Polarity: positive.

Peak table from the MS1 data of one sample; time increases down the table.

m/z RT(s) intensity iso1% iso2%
484.458 925 2.7e1 - -
628.539 925 2.5e1 - -
542.537 925 2.2e1 - -
559.346 925 1.8e1 - -
337.250 925 1.5e1 - -
608.569 926 4.9e1 - -
634.586 926 4.7e1 - -
588.503 926 3.9e1 - -
546.469 926 2.7e1 - -
609.584 926 2.7e1 - -
600.371 926 2.6e1 - -
827.434 926 1.5e1 - -
454.414 926 1.4e1 - -
647.383 926 1.3e1 - -
733.397 926 4.7e1 54 -
676.619 926 3.2e1 - -
494.439 926 3.1e1 - -
523.465 926 3.0e1 - -
521.451 926 2.6e1 - -
555.541 926 2.3e1 - -
607.561 926 2.2e1 - -
154.967 926 1.7e1 - -
663.611 926 1.7e1 - -
598.479 926 1.5e1 - -
383.256 927 5.9e1 - -
622.582 927 5.9e1 - -
632.572 927 4.2e1 59 -
567.541 927 2.9e1 - -
646.585 928 4.5e1 - -
541.165 928 3.0e1 - -
690.635 928 3.0e1 - -
241.883 928 2.7e1 - -
642.537 928 2.6e1 - -
598.565 928 2.2e1 - -
603.523 928 2.2e1 - -
597.569 928 2.0e1 - -
111.976 928 1.4e1 - -
617.383 928 1.3e1 - -
510.470 928 5.6e1 - -
620.569 928 5.0e1 - -
638.595 928 3.5e1 - -
167.992 928 1.6e1 - -
568.538 929 4.5e1 - -
630.541 929 3.8e1 - -
656.565 929 2.5e1 - -
453.753 929 2.3e1 - -
684.599 929 1.8e1 - -
689.608 929 1.6e1 - -
608.563 929 6.1e1 - -
609.575 929 3.4e1 - -
101.012 929 2.9e1 - -
678.639 929 2.5e1 - -
509.252 929 1.6e1 - -
447.223 929 1.5e1 - -
428.275 929 1.4e1 - -
536.480 930 6.5e1 - -
512.492 930 4.3e1 - -
245.873 930 3.4e1 - -
593.535 930 3.2e1 - -
724.421 930 2.9e1 - -
550.500 930 7.0e1 - -
536.494 930 5.5e1 - -
423.283 930 4.2e1 - -
650.616 930 4.1e1 - -
672.593 930 2.5e1 54 -
694.646 930 2.3e1 - -
688.619 930 2.1e1 - -
506.434 930 2.1e1 - -
615.522 930 2.1e1 - -
782.519 930 1.8e1 - -
136.026 930 1.7e1 - -
540.516 931 6.4e1 - -
334.298 931 6.1e1 - -
623.583 931 2.6e1 - -
100.961 931 2.1e1 - -
592.538 931 6.3e1 - -
548.481 931 5.7e1 - -
636.596 931 4.6e1 - -
560.480 931 4.6e1 - -
526.499 931 3.7e1 - -
565.513 931 3.7e1 - -
676.620 931 3.4e1 - -
101.015 931 3.3e1 - -
442.285 931 2.5e1 - -
534.472 932 5.3e1 - -
522.468 932 5.2e1 - -
427.275 932 3.6e1 - -
630.551 932 3.1e1 - -
663.611 932 2.6e1 - -
482.444 932 2.6e1 - -
640.642 932 1.7e1 - -
102.136 932 1.5e1 - -
646.580 932 5.0e1 - -
537.481 932 3.1e1 - -
520.453 932 2.9e1 - -
138.983 932 2.3e1 - -
492.425 932 2.1e1 - -
590.523 933 5.7e1 - -
568.548 933 5.3e1 - -
662.608 933 3.5e1 - -
579.536 933 3.5e1 - -
586.495 933 3.3e1 - -
535.468 933 2.5e1 - -
144.985 933 6.0e1 - -
186.974 933 5.3e1 - -
648.600 933 4.5e1 - -
165.988 933 3.4e1 - -
589.509 933 2.8e1 - -
494.449 933 2.7e1 54 -
666.621 933 2.6e1 - -
563.494 933 2.5e1 - -
573.478 933 1.9e1 - -
576.507 934 7.0e1 59 -
561.479 934 2.6e1 - -
672.584 934 2.5e1 - -
497.451 934 2.0e1 - -
514.498 934 1.7e1 - -
113.020 934 6.8e1 - -
620.561 934 4.6e1 - -
621.565 934 3.1e1 - -
645.572 934 2.5e1 - -
661.587 934 2.4e1 - -
229.143 934 1.4e1 - -
595.551 935 3.2e1 - -
716.662 935 2.5e1 - -
628.550 935 2.4e1 - -
587.499 935 2.3e1 - -
527.508 935 2.2e1 - -
618.377 936 7.2e1 - -
524.485 936 5.9e1 - -
630.558 936 4.7e1 - -
574.492 936 4.5e1 - -
313.264 936 2.8e1 - -
714.631 936 2.0e1 - -
141.958 936 6.6e1 - -
317.203 936 3.9e1 - -
621.578 936 3.5e1 - -
623.576 936 3.4e1 - -
579.527 936 3.2e1 - -
181.121 936 2.7e1 - -
284.900 936 2.5e1 - -
631.360 936 2.4e1 - -
611.590 936 2.2e1 - -
525.482 936 1.8e1 - -
671.595 936 1.6e1 - -
580.541 937 7.1e1 - -
633.380 937 5.8e1 - -
616.379 937 5.1e1 - -
649.373 937 3.0e1 - -
480.428 937 2.4e1 - -
699.601 937 1.4e1 - -
117.964 937 1.4e1 - -
485.262 937 1.3e1 - -
141.987 937 5.7e1 - -
662.601 937 4.7e1 - -
616.552 937 4.4e1 - -
498.461 937 3.0e1 - -
665.632 937 1.8e1 - -
467.244 937 1.8e1 - -
145.956 938 3.7e1 - -
619.542 938 3.3e1 - -
556.535 938 3.0e1 - -
642.557 938 2.4e1 - -
544.446 938 1.6e1 - -
604.542 938 6.9e1 51 -
622.584 938 5.2e1 - -
574.499 938 4.9e1 - -
676.627 938 3.7e1 - -
658.575 938 3.5e1 - -
607.548 938 3.2e1 - -
670.570 938 2.3e1 - -
668.547 938 1.5e1 - -
710.617 938 1.4e1 - -
620.571 939 5.7e1 - -
688.622 939 3.5e1 - -
541.512 939 2.4e1 - -
612.616 939 2.2e1 - -
441.271 939 1.7e1 - -
507.243 939 6.6e1 - -
610.589 939 5.1e1 - -
636.586 939 4.7e1 - -
506.440 939 2.9e1 - -
580.533 940 6.4e1 - -
510.467 940 4.7e1 - -
644.561 940 3.9e1 - -
413.253 940 2.5e1 - -
634.583 940 5.7e1 - -
522.466 940 5.5e1 48 -
553.513 940 4.5e1 - -
102.132 940 1.5e1 - -
638.602 941 5.1e1 - -
600.517 941 4.2e1 - -
614.519 941 4.1e1 - -
505.221 941 3.2e1 - -
561.495 941 1.9e1 - -
273.156 941 1.6e1 - -
570.446 941 1.6e1 - -
595.562 941 3.5e1 - -
672.592 941 3.0e1 - -
637.602 941 2.7e1 - -
